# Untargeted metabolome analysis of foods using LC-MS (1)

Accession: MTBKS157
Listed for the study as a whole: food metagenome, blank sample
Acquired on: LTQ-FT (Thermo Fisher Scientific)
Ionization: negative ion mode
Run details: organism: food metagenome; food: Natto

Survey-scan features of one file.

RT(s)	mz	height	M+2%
2092	880.418	1.1e5	19
2092	957.418	8.2e4	-
2092	789.229	5.9e4	-
2092	885.397	5.7e4	-
2093	699.311	1.8e5	8
2093	648.289	6.5e4	-
2095	358.199	2.3e5	-
2095	828.390	1.6e5	-
2095	638.250	8.0e4	-
2095	613.831	7.1e4	-
2096	803.443	2.7e5	8
2096	433.114	2.5e5	-
2096	701.348	2.2e5	-
2096	829.359	1.1e5	-
2096	613.863	9.0e4	-
2096	1147.516	6.4e4	-
2096	789.251	6.3e4	-
2098	528.268	1.7e5	-
2098	631.295	1.2e5	-
2099	810.474	1.2e5	-
2099	1144.553	7.1e4	-
2101	1073.477	1.4e5	14
2101	886.381	1.3e5	-
2101	451.125	1.2e5	-
2101	625.299	8.0e4	-
2103	557.331	1.6e5	-
2103	878.447	1.5e5	-
2103	243.172	1.4e5	-
2103	897.413	1.2e5	-
2103	690.562	8.5e4	-
2103	557.294	5.7e4	-
2104	635.268	8.4e4	-
2104	690.573	8.1e4	-
2104	613.845	7.8e4	-
2104	358.162	7.5e4	-
2104	789.219	6.1e4	-
2104	1060.446	5.8e4	-
2106	364.188	2.8e5	-
2106	553.263	2.4e5	-
2106	530.284	1.7e5	-
2106	929.423	9.6e4	-
2106	919.477	7.9e4	-
2106	767.395	7.9e4	-
2107	477.236	1.5e5	-
2107	654.419	6.9e4	-
2107	599.341	6.3e4	-
2107	723.394	6.1e4	-
2107	326.209	6.0e4	-
2109	528.304	1.1e5	-
2109	771.390	6.8e4	-
2109	429.272	6.6e4	-
2110	355.067	1.2e5	-
2110	430.231	1.2e5	-
2110	863.490	5.9e4	-
2112	358.199	2.6e5	-
2112	601.285	2.2e5	-
2112	843.376	1.2e5	-
2112	303.062	1.0e5	-
2112	643.331	9.2e4	-
2112	929.533	6.8e4	-
2112	866.479	6.8e4	-
2114	854.370	1.0e5	-
2114	802.364	7.6e4	-
2114	544.299	5.8e4	-
2116	771.353	2.1e5	-
2116	454.267	2.0e5	-
2116	1168.661	1.3e5	-
2116	613.817	8.1e4	-
2118	1017.477	1.2e5	14
2118	600.216	6.6e4	-
2118	690.551	6.4e4	-
2118	911.412	6.2e4	-
2119	631.295	1.1e5	-
2121	798.322	1.7e5	-
2121	690.536	8.9e4	-
2121	529.300	6.7e4	-
2121	675.394	5.7e4	-
2121	552.426	5.7e4	-
2121	422.194	5.6e4	-
2122	316.188	1.4e5	-
2122	626.388	9.5e4	-
2122	829.359	6.3e4	-
2122	663.347	5.8e4	-
2124	431.120	1.7e5	-
2124	293.151	1.6e5	-
2124	841.396	7.9e4	-
2124	833.443	6.4e4	-
2124	683.374	5.6e4	-
2125	1073.478	1.4e5	-
2125	850.360	7.3e4	-
2125	725.278	5.6e4	-
2127	1119.498	2.7e5	14
2127	679.295	9.7e4	-
2127	690.566	8.2e4	-
2127	558.315	7.7e4	-
2127	613.839	7.7e4	-
2127	655.273	7.0e4	-
2127	1132.482	7.0e4	22
2129	681.358	2.1e5	-
2129	546.279	1.5e5	-
